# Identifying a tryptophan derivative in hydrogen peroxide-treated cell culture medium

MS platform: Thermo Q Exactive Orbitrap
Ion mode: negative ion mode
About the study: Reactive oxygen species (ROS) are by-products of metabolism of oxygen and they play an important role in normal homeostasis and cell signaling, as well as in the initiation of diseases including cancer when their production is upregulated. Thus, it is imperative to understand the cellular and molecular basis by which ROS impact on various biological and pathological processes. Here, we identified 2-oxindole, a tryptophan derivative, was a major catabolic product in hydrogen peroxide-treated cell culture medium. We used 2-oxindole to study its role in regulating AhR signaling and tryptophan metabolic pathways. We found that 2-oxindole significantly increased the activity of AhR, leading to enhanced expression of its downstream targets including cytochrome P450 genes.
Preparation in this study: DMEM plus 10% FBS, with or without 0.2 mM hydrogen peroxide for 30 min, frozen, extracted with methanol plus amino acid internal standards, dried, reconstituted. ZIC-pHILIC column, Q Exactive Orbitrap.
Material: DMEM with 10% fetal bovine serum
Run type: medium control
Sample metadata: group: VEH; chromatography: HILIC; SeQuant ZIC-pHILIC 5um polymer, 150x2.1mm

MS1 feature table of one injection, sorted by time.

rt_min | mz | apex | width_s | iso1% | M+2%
7.17 | 107.0552 | 6.4e4 | 21 | - | -
7.17 | 200.0572 | 6.2e4 | 31 | - | -
7.17 | 120.0193 | 6.0e4 | 39 | - | -
7.17 | 241.0841 | 5.9e4 | 25 | - | -
7.17 | 142.0401 | 5.7e4 | 32 | - | -
7.17 | 193.0725 | 5.6e4 | 34 | - | -
7.17 | 218.1044 | 5.6e4 | 40 | - | -
7.17 | 94.0400 | 5.2e4 | 30 | - | -
7.17 | 179.0568 | 5.2e4 | 38 | - | -
7.17 | 178.0615 | 5.2e4 | 24 | - | -
7.17 | 217.0840 | 5.2e4 | 32 | - | -
7.17 | 169.0512 | 5.1e4 | 46 | - | -
7.17 | 134.0588 | 5.0e4 | 31 | - | -
7.17 | 170.0465 | 4.9e4 | 15 | - | -
7.17 | 154.0613 | 4.8e4 | 34 | - | -
7.17 | 242.1045 | 4.6e4 | 40 | - | -
7.17 | 149.0540 | 4.5e4 | 30 | - | -
7.17 | 257.1156 | 4.5e4 | 40 | - | -
7.17 | 199.0620 | 4.5e4 | 16 | - | -
7.17 | 182.0465 | 4.4e4 | 17 | - | -
7.17 | 181.0724 | 4.1e4 | 16 | - | -
7.17 | 223.0734 | 4.1e4 | 39 | - | -
7.17 | 231.0997 | 4.0e4 | 40 | - | -
7.17 | 240.1001 | 4.0e4 | 34 | - | -
7.17 | 220.0836 | 3.9e4 | 21 | - | -
7.17 | 205.0726 | 3.8e4 | 49 | - | -
7.17 | 197.0575 | 3.7e4 | 39 | - | -
7.17 | 117.0447 | 3.7e4 | 31 | - | -
7.17 | 215.1046 | 3.6e4 | 12 | - | -
7.17 | 146.0463 | 3.6e4 | 24 | - | -
7.17 | 75.7969 | 3.6e4 | 12 | - | -
7.17 | 266.1160 | 3.5e4 | 39 | - | -
7.17 | 89.0138 | 3.5e4 | 34 | - | -
7.17 | 137.0710 | 3.5e4 | 27 | - | -
7.17 | 267.1001 | 3.5e4 | 16 | - | -
7.17 | 215.0934 | 3.5e4 | 25 | - | -
7.17 | 187.0983 | 3.4e4 | 26 | - | -
7.17 | 137.0540 | 3.4e4 | 37 | - | -
7.17 | 192.0772 | 3.3e4 | 24 | - | -
7.17 | 213.0777 | 3.3e4 | 39 | - | -
7.17 | 282.1110 | 3.3e4 | 29 | - | -
7.17 | 206.0678 | 3.2e4 | 39 | - | -
7.17 | 278.1161 | 3.0e4 | 16 | - | -
7.17 | 174.0414 | 3.0e4 | 34 | - | -
7.17 | 264.1003 | 2.9e4 | 40 | - | -
7.17 | 132.0193 | 2.9e4 | 16 | - | -
7.17 | 177.0410 | 2.9e4 | 26 | - | -
7.17 | 185.0462 | 2.9e4 | 29 | - | -
7.17 | 188.0822 | 2.9e4 | 39 | - | -
7.17 | 234.0995 | 2.9e4 | 33 | - | -
7.17 | 121.0590 | 2.8e4 | 31 | - | -
7.17 | 246.0995 | 2.8e4 | 39 | - | -
7.17 | 238.0844 | 2.8e4 | 40 | - | -
7.17 | 212.0573 | 2.8e4 | 35 | - | -
7.17 | 203.0569 | 2.7e4 | 20 | - | -
7.17 | 254.1159 | 2.4e4 | 27 | - | -
7.17 | 272.0188 | 2.4e4 | 19 | - | -
7.17 | 228.1000 | 2.3e4 | 19 | - | -
7.17 | 170.0716 | 2.2e4 | 42 | - | -
7.19 | 106.0196 | 1.5e5 | 15 | - | -
7.19 | 187.0730 | 7.1e4 | 35 | - | -
7.19 | 255.0999 | 6.8e4 | 39 | - | -
7.19 | 219.0771 | 5.3e4 | 20 | - | -
7.19 | 178.0807 | 2.9e4 | 39 | - | -
7.19 | 174.0858 | 2.5e4 | 37 | - | -
7.23 | 106.0204 | 1.2e5 | 26 | - | -
7.23 | 106.0601 | 1.1e5 | 17 | - | -
7.23 | 107.0153 | 4.7e4 | 26 | - | -
7.23 | 186.1128 | 3.0e4 | 20 | - | -
7.23 | 222.0782 | 2.8e4 | 34 | - | -
7.23 | 276.0442 | 2.6e4 | 16 | - | -
7.28 | 130.0590 | 1.1e5 | 8 | - | -
7.28 | 130.1127 | 9.8e4 | 5 | - | -
7.30 | 304.0527 | 1.8e5 | 14 | - | -
7.30 | 283.1641 | 5.7e4 | 13 | - | -
7.30 | 268.9461 | 3.2e4 | 16 | - | -
7.30 | 311.0700 | 3.1e4 | 16 | - | -
7.32 | 222.0994 | 2.0e5 | 18 | - | -
7.32 | 130.1136 | 1.2e5 | 14 | - | -
7.32 | 94.9966 | 7.0e4 | 17 | - | -
7.32 | 170.0790 | 5.1e4 | 16 | - | -
7.32 | 152.0014 | 4.8e4 | 14 | - | -
7.32 | 107.0552 | 4.4e4 | 31 | - | -
7.32 | 188.0772 | 3.1e4 | 18 | - | -
7.32 | 201.1126 | 2.5e4 | 25 | - | -
7.32 | 137.1325 | 2.3e4 | 17 | - | -
7.34 | 121.0284 | 6.5e4 | 18 | - | -
7.34 | 121.0522 | 2.3e4 | 17 | - | -
7.36 | 136.1001 | 8.4e4 | 16 | - | -
7.36 | 302.0007 | 5.5e4 | 10 | - | -
7.36 | 131.0834 | 4.3e4 | 16 | - | -
7.36 | 190.0503 | 4.0e4 | 16 | - | -
7.36 | 147.0303 | 3.4e4 | 18 | - | -
7.39 | 207.0770 | 5.8e4 | 14 | - | -
7.39 | 384.9956 | 4.1e4 | 9 | - | -
7.39 | 226.0736 | 2.2e4 | 32 | - | -
7.41 | 135.0553 | 1.0e5 | 43 | - | -
7.41 | 286.1288 | 4.5e4 | 12 | - | -
7.41 | 284.0767 | 2.1e4 | 6 | - | -
7.43 | 289.0936 | 6.4e4 | 10 | - | -
7.43 | 150.0163 | 3.2e4 | 12 | - | -
7.43 | 107.0558 | 2.4e4 | 12 | - | -
7.43 | 157.0156 | 2.3e4 | 15 | - | -
7.45 | 133.0237 | 9.0e4 | 16 | - | -
7.45 | 195.0259 | 6.3e4 | 16 | - | -
7.45 | 217.0340 | 2.9e4 | 16 | - | -
7.47 | 121.0284 | 6.9e4 | 5 | - | -
7.47 | 215.0645 | 2.4e4 | 8 | - | -
7.47 | 91.0052 | 2.1e4 | 89 | - | -
7.49 | 218.0293 | 1.6e5 | 12 | - | -
7.49 | 159.0223 | 6.5e4 | 18 | - | -
7.49 | 213.0125 | 2.8e4 | 8 | - | -
7.49 | 315.9278 | 2.3e4 | 37 | - | -
7.51 | 106.0596 | 9.5e4 | 18 | - | -
7.51 | 133.0785 | 7.6e4 | 10 | - | -
7.51 | 94.9961 | 6.6e4 | 32 | - | -
7.51 | 114.0290 | 3.9e4 | 18 | - | -
7.51 | 143.0353 | 3.7e4 | 12 | - | -
7.51 | 193.0725 | 3.4e4 | 27 | - | -
7.51 | 240.0114 | 2.7e4 | 9 | - | -
7.51 | 256.0686 | 2.3e4 | 27 | - | -
7.54 | 279.0848 | 2.8e4 | 20 | - | -
7.54 | 240.0737 | 2.6e4 | 20 | - | -
7.54 | 236.0787 | 2.2e4 | 16 | - | -
7.56 | 135.0302 | 1.1e5 | 25 | - | -
7.56 | 222.0629 | 4.3e4 | 17 | - | -
7.56 | 196.0471 | 3.9e4 | 13 | - | -
7.56 | 238.0580 | 2.8e4 | 18 | - | -
7.56 | 252.0738 | 2.3e4 | 19 | - | -
7.58 | 222.8739 | 2.6e4 | 15 | - | -
7.62 | 330.0695 | 5.2e4 | 17 | - | -
7.62 | 249.8930 | 4.4e4 | 11 | - | -
7.62 | 150.9201 | 3.6e4 | 15 | - | -
7.62 | 146.9970 | 3.2e4 | 19 | - | -
7.62 | 148.9692 | 3.0e4 | 19 | - | -
7.62 | 357.9382 | 2.3e4 | 13 | - | -
7.62 | 162.9390 | 2.2e4 | 13 | - | -
7.62 | 224.8708 | 2.2e4 | 15 | - | -
7.62 | 147.9620 | 2.2e4 | 14 | - | -
7.64 | 231.9433 | 1.3e5 | 11 | - | -
7.64 | 101.9798 | 7.2e4 | 22 | - | -
7.64 | 123.9877 | 4.5e4 | 19 | - | -
7.64 | 143.0353 | 3.6e4 | 6 | - | -
7.64 | 226.0578 | 2.8e4 | 23 | - | -
7.64 | 147.0302 | 2.6e4 | 15 | - | -
7.64 | 251.8899 | 2.3e4 | 10 | - | -
7.68 | 225.9263 | 1.3e5 | 11 | - | -
7.68 | 339.9275 | 7.4e4 | 14 | - | -
7.68 | 273.0764 | 7.2e4 | 18 | - | -
7.68 | 316.9213 | 5.3e4 | 11 | - | -
7.68 | 124.9830 | 3.9e4 | 14 | - | -
7.68 | 314.9308 | 3.5e4 | 40 | - | -
7.68 | 186.9578 | 3.2e4 | 16 | - | -
7.68 | 401.8992 | 2.7e4 | 9 | - | -
7.68 | 417.9055 | 2.6e4 | 14 | - | -
7.68 | 200.0420 | 2.2e4 | 19 | - | -
7.70 | 192.0885 | 8.3e4 | 20 | - | -
7.70 | 91.0389 | 6.2e4 | 5 | - | -
7.70 | 185.9625 | 2.1e4 | 20 | - | -
7.73 | 159.8859 | 2.1e4 | 24 | - | -
7.75 | 237.9502 | 4.3e4 | 40 | - | -
7.75 | 257.9354 | 2.7e4 | 10 | - | -
7.77 | 236.9529 | 6.4e4 | 37 | - | -
7.77 | 188.0772 | 3.4e4 | 14 | - | -
7.77 | 143.0354 | 2.7e4 | 14 | - | -
7.77 | 207.9447 | 2.5e4 | 13 | - | -
7.77 | 266.0631 | 2.2e4 | 12 | - | -
7.79 | 136.1002 | 6.8e4 | 18 | - | -
7.79 | 131.0834 | 3.3e4 | 19 | - | -
7.81 | 215.0645 | 5.0e4 | 9 | - | -
7.83 | 130.1139 | 6.9e4 | 17 | - | -
7.83 | 231.0232 | 5.9e4 | 12 | - | -
7.83 | 170.0790 | 3.3e4 | 10 | - | -
7.83 | 209.0411 | 3.2e4 | 12 | - | -
7.85 | 304.0528 | 5.0e4 | 9 | - | -
7.85 | 233.0211 | 3.5e4 | 12 | - | -
7.85 | 146.0764 | 2.5e4 | 16 | - | -
7.85 | 239.0350 | 2.3e4 | 15 | - | -
7.88 | 130.0598 | 7.6e4 | 19 | - | -
7.88 | 85.9985 | 2.9e4 | 22 | - | -
7.88 | 264.1468 | 2.1e4 | 25 | - | -
7.90 | 168.0270 | 5.4e4 | 17 | - | -
7.90 | 118.9172 | 4.1e4 | 9 | - | -
7.92 | 146.0775 | 3.2e4 | 14 | - | -
7.95 | 116.0343 | 1.5e5 | 16 | - | -
7.95 | 203.0668 | 6.5e4 | 18 | - | -
7.95 | 74.0236 | 6.3e4 | 18 | - | -
7.95 | 397.9890 | 3.7e4 | 13 | - | -
7.95 | 299.0786 | 3.0e4 | 22 | - | -
7.95 | 93.0448 | 2.9e4 | 21 | - | -
7.95 | 140.9854 | 2.7e4 | 13 | - | -
7.95 | 340.0546 | 2.4e4 | 18 | - | -
7.98 | 194.9053 | 9.3e4 | 14 | - | -
7.98 | 116.9275 | 8.3e4 | 30 | - | -
7.98 | 150.0386 | 7.6e4 | 14 | - | -
7.98 | 194.0495 | 5.6e4 | 20 | - | -
7.98 | 188.0357 | 5.5e4 | 16 | - | -
7.98 | 325.0908 | 5.3e4 | 13 | - | -
7.98 | 146.0130 | 3.7e4 | 15 | - | -
7.98 | 104.0343 | 2.9e4 | 17 | - | -
7.98 | 153.0597 | 2.8e4 | 16 | - | -
7.98 | 319.0770 | 2.8e4 | 14 | - | -
7.98 | 239.0593 | 2.3e4 | 18 | - | -
8.01 | 328.0231 | 2.2e5 | 17 | 12 | 11
8.01 | 156.0525 | 7.9e4 | 14 | - | -
8.01 | 176.0015 | 3.2e4 | 16 | - | -
8.03 | 137.0347 | 1.3e5 | 20 | - | -
8.03 | 225.0643 | 9.4e4 | 20 | - | -
8.03 | 153.0533 | 7.5e4 | 14 | - | -
8.03 | 121.0285 | 6.8e4 | 44 | - | -
8.03 | 134.8638 | 3.0e4 | 18 | - | -
8.03 | 331.1049 | 2.6e4 | 14 | - | -
8.03 | 238.0398 | 2.3e4 | 17 | - | -
8.03 | 265.0572 | 2.3e4 | 22 | - | -
8.03 | 399.9869 | 2.1e4 | 17 | - | -
8.05 | 94.9630 | 7.2e4 | 28 | - | -
8.05 | 102.0186 | 3.5e4 | 21 | - | -
8.07 | 157.0511 | 1.9e5 | 18 | - | -
8.07 | 189.0773 | 7.5e4 | 10 | - | -
8.12 | 94.9963 | 7.6e4 | 34 | - | -
8.12 | 106.0597 | 7.1e4 | 21 | - | -
8.12 | 158.0464 | 5.7e4 | 8 | - | -
8.12 | 184.0623 | 4.8e4 | 17 | - | -
8.12 | 107.0553 | 2.8e4 | 35 | - | -
8.12 | 143.0352 | 2.1e4 | 12 | - | -
8.16 | 124.9904 | 9.3e4 | 17 | - | -
8.18 | 171.0656 | 1.8e5 | 15 | - | -
8.18 | 306.0335 | 5.1e4 | 16 | - | -
8.18 | 127.0754 | 3.7e4 | 23 | - | -
8.18 | 199.0371 | 2.6e4 | 16 | - | -
8.20 | 224.8032 | 2.7e4 | 16 | - | -
8.22 | 215.8373 | 7.8e4 | 13 | - | -
8.22 | 161.0461 | 6.2e4 | 17 | - | -
8.22 | 316.7393 | 2.2e4 | 9 | - | -
8.25 | 121.0512 | 1.8e5 | 5 | - | -
8.25 | 217.8355 | 3.6e4 | 13 | - | -
8.25 | 300.8705 | 3.0e4 | 13 | - | -
8.25 | 188.9048 | 2.3e4 | 13 | - | -
8.27 | 189.0773 | 7.3e4 | 9 | - | -
8.27 | 117.0480 | 2.9e4 | 20 | - | -
8.29 | 91.0389 | 6.2e4 | 8 | - | -
8.31 | 161.0381 | 1.1e5 | 19 | 12 | -
8.31 | 159.0314 | 4.2e4 | 11 | - | -
8.31 | 157.0246 | 3.2e4 | 19 | - | -
8.31 | 158.0279 | 2.2e4 | 20 | - | -
8.34 | 166.9566 | 5.7e4 | 88 | - | -
8.36 | 123.0666 | 2.8e4 | 31 | - | -
8.36 | 155.0355 | 2.6e4 | 8 | - | -
8.36 | 182.0465 | 2.3e4 | 38 | - | -
8.36 | 94.0401 | 2.2e4 | 29 | - | -
8.38 | 147.0667 | 2.0e5 | 8 | - | -
8.38 | 118.0401 | 2.0e5 | 8 | - | -
8.38 | 134.0350 | 2.0e5 | 8 | 8 | -
8.38 | 108.0193 | 1.9e5 | 8 | - | -
8.38 | 105.0448 | 1.9e5 | 29 | - | -
8.38 | 171.0667 | 1.9e5 | 8 | - | -
8.38 | 175.0618 | 1.7e5 | 8 | 8 | -
8.38 | 90.0088 | 1.6e5 | 8 | - | -
8.38 | 177.0775 | 1.6e5 | 8 | - | -
8.38 | 162.0665 | 1.4e5 | 8 | 8 | 21
8.38 | 189.0776 | 1.3e5 | 8 | 12 | -
8.38 | 95.0240 | 1.2e5 | 25 | - | -
8.38 | 190.0728 | 1.2e5 | 8 | - | -
8.38 | 172.0621 | 1.2e5 | 29 | - | -
8.38 | 173.0826 | 1.1e5 | 8 | - | -
8.38 | 121.0398 | 1.1e5 | 8 | - | -
8.38 | 202.0729 | 1.1e5 | 8 | - | -
8.38 | 198.0780 | 1.1e5 | 8 | - | -
8.38 | 134.0714 | 1.0e5 | 8 | - | -
8.38 | 146.0714 | 1.0e5 | 29 | - | -
8.38 | 161.0461 | 9.9e4 | 8 | - | -
8.38 | 144.0558 | 9.4e4 | 12 | - | -
8.38 | 216.0887 | 8.6e4 | 12 | - | -
8.38 | 158.0464 | 8.2e4 | 8 | - | -
8.38 | 213.0890 | 8.1e4 | 12 | - | -
8.38 | 162.0777 | 7.9e4 | 8 | - | -
8.38 | 116.0244 | 7.9e4 | 8 | - | -
8.38 | 161.0825 | 7.8e4 | 8 | - | -
8.38 | 96.0557 | 7.7e4 | 25 | - | -
8.38 | 135.0667 | 7.6e4 | 8 | - | -
8.38 | 160.0508 | 7.5e4 | 8 | - | -
8.38 | 187.0619 | 7.4e4 | 8 | - | -
8.38 | 184.0623 | 7.1e4 | 8 | - | -
8.38 | 117.0196 | 6.8e4 | 8 | - | -
8.38 | 94.9631 | 6.7e4 | 7 | - | -
8.38 | 160.0621 | 6.7e4 | 8 | - | -
8.38 | 108.0556 | 6.5e4 | 29 | - | -
8.38 | 94.9967 | 6.2e4 | 7 | - | -
8.38 | 200.0936 | 6.0e4 | 25 | - | -
8.38 | 210.0781 | 5.9e4 | 8 | - | -
8.38 | 188.0571 | 5.9e4 | 25 | - | -
8.38 | 174.0778 | 5.8e4 | 12 | - | -
8.38 | 225.0891 | 5.8e4 | 31 | - | -
8.38 | 191.0932 | 5.4e4 | 14 | - | -
8.38 | 201.0778 | 5.2e4 | 8 | - | -
8.38 | 84.0193 | 5.2e4 | 29 | - | -
8.38 | 93.0085 | 5.2e4 | 7 | - | -
8.38 | 243.0998 | 5.1e4 | 8 | - | -
8.38 | 135.0303 | 5.0e4 | 18 | - | -
8.38 | 135.0554 | 5.0e4 | 29 | - | -
8.38 | 228.0889 | 4.9e4 | 12 | - | -
8.38 | 212.0938 | 4.8e4 | 8 | - | -
8.38 | 183.0670 | 4.8e4 | 12 | - | -
8.38 | 148.0619 | 4.8e4 | 8 | - | -
8.38 | 214.0731 | 4.8e4 | 14 | - | -
8.38 | 203.0934 | 4.8e4 | 8 | - | -
8.38 | 185.0828 | 4.8e4 | 8 | - | -
8.38 | 137.0460 | 4.7e4 | 8 | - | -
8.38 | 152.0457 | 4.7e4 | 8 | - | -
8.38 | 199.0733 | 4.6e4 | 8 | - | -
8.38 | 146.0351 | 4.6e4 | 8 | - | -
8.38 | 229.0841 | 4.6e4 | 8 | - | -
8.38 | 174.0665 | 4.6e4 | 8 | - | -
8.38 | 173.0463 | 4.6e4 | 29 | - | -
8.38 | 133.0398 | 4.6e4 | 8 | - | -
8.38 | 164.0821 | 4.6e4 | 29 | - | -
8.38 | 119.0604 | 4.4e4 | 29 | - | -
8.38 | 166.0613 | 4.3e4 | 30 | - | -
8.38 | 211.0734 | 4.3e4 | 8 | - | -
8.38 | 151.0616 | 4.1e4 | 29 | - | -
8.38 | 156.0559 | 4.1e4 | 8 | - | -
8.38 | 158.0715 | 3.9e4 | 8 | - | -
8.38 | 196.0623 | 3.8e4 | 11 | - | -
8.38 | 119.0241 | 3.8e4 | 10 | - | -
8.38 | 237.0892 | 3.8e4 | 8 | - | -
8.38 | 140.0456 | 3.6e4 | 29 | - | -
8.38 | 193.0726 | 3.4e4 | 8 | - | -
8.38 | 104.0244 | 3.4e4 | 24 | - | -
8.38 | 239.1049 | 3.4e4 | 24 | - | -
8.38 | 201.0889 | 3.2e4 | 8 | - | -
8.38 | 176.0571 | 3.1e4 | 12 | - | -
8.38 | 189.0889 | 3.1e4 | 10 | - | -
8.38 | 164.0458 | 3.0e4 | 8 | - | -
8.38 | 179.0570 | 3.0e4 | 22 | - | -
8.38 | 143.0354 | 3.0e4 | 8 | - | -
8.38 | 108.0323 | 2.9e4 | 31 | - | -
8.38 | 146.0464 | 2.8e4 | 12 | - | -
8.38 | 252.1002 | 2.8e4 | 29 | - | -
8.38 | 147.0304 | 2.7e4 | 8 | - | -
8.38 | 142.0401 | 2.6e4 | 8 | - | -
8.38 | 169.0512 | 2.5e4 | 11 | - | -
8.38 | 199.0621 | 2.4e4 | 12 | - | -
8.38 | 180.0772 | 2.2e4 | 29 | - | -
8.38 | 109.0508 | 2.2e4 | 14 | - | -
8.38 | 112.0506 | 2.2e4 | 31 | - | -
8.43 | 151.0252 | 2.8e4 | 19 | - | -
8.45 | 156.9421 | 6.6e4 | 54 | - | -
8.45 | 159.0314 | 2.7e4 | 11 | - | -
8.45 | 250.0366 | 2.4e4 | 87 | - | -
8.47 | 188.9387 | 8.5e4 | 59 | - | -
8.47 | 180.0329 | 4.2e4 | 16 | - | -
8.47 | 180.9574 | 3.4e4 | 33 | - | -
8.47 | 358.8808 | 2.7e4 | 57 | - | -
8.50 | 144.9745 | 1.1e5 | 408 | - | -
8.50 | 162.9593 | 1.0e5 | 60 | - | -
8.50 | 292.8917 | 6.0e4 | 41 | - | -
8.50 | 156.9542 | 5.5e4 | 58 | - | -
8.50 | 93.0179 | 5.0e4 | 79 | - | -
8.50 | 234.9321 | 4.8e4 | 55 | - | -
8.50 | 286.9121 | 4.2e4 | 50 | - | -
8.50 | 206.0464 | 3.7e4 | 86 | - | -
8.50 | 114.9368 | 2.6e4 | 46 | - | -
8.50 | 298.9136 | 2.5e4 | 48 | - | -
8.50 | 311.9019 | 2.4e4 | 22 | - | -
8.50 | 288.9091 | 2.2e4 | 22 | - | -
8.52 | 194.9393 | 1.8e5 | 65 | - | -
8.52 | 310.9023 | 1.3e5 | 38 | - | -
8.52 | 94.9962 | 7.7e4 | 11 | - | -
8.52 | 210.9312 | 7.5e4 | 26 | - | -
8.52 | 91.0390 | 6.7e4 | 15 | - | -
8.52 | 228.9316 | 5.9e4 | 48 | - | -
8.52 | 187.0968 | 5.8e4 | 12 | - | -
8.52 | 204.9128 | 2.7e4 | 58 | - | -
8.56 | 222.9146 | 3.5e4 | 35 | - | -
8.59 | 157.0511 | 1.3e5 | 7 | - | -
8.59 | 184.0623 | 3.6e4 | 5 | - | -
8.61 | 184.9673 | 3.5e4 | 46 | - | -
8.63 | 174.9540 | 1.7e5 | 111 | - | -
8.63 | 134.9721 | 1.2e5 | 66 | - | -
8.63 | 94.9965 | 7.5e4 | 7 | - | -
8.63 | 152.9949 | 6.8e4 | 19 | - | -
8.63 | 94.9631 | 5.9e4 | 15 | - | -
8.66 | 122.9665 | 7.3e4 | 87 | - | -
8.68 | 157.0511 | 1.5e5 | 23 | - | -
8.68 | 189.0776 | 9.2e4 | 34 | - | -
8.68 | 106.0203 | 6.6e4 | 10 | - | -
8.68 | 179.0342 | 5.5e4 | 24 | - | -
8.68 | 161.0461 | 4.5e4 | 7 | - | -
8.68 | 184.0623 | 3.6e4 | 12 | - | -
8.72 | 233.0776 | 2.6e4 | 15 | - | -
8.75 | 94.9960 | 7.7e4 | 23 | - | -
8.75 | 91.0389 | 6.7e4 | 7 | - | -
8.75 | 116.9585 | 4.1e4 | 403 | - | -
8.77 | 290.0371 | 1.6e5 | 20 | - | -
8.77 | 171.0669 | 1.5e5 | 35 | - | -
8.77 | 116.0930 | 8.0e4 | 19 | - | -
8.77 | 161.0461 | 4.7e4 | 14 | - | -
8.77 | 185.0828 | 3.2e4 | 21 | - | -
8.81 | 116.0484 | 6.3e4 | 9 | - | -
8.86 | 255.1325 | 5.9e4 | 16 | - | -
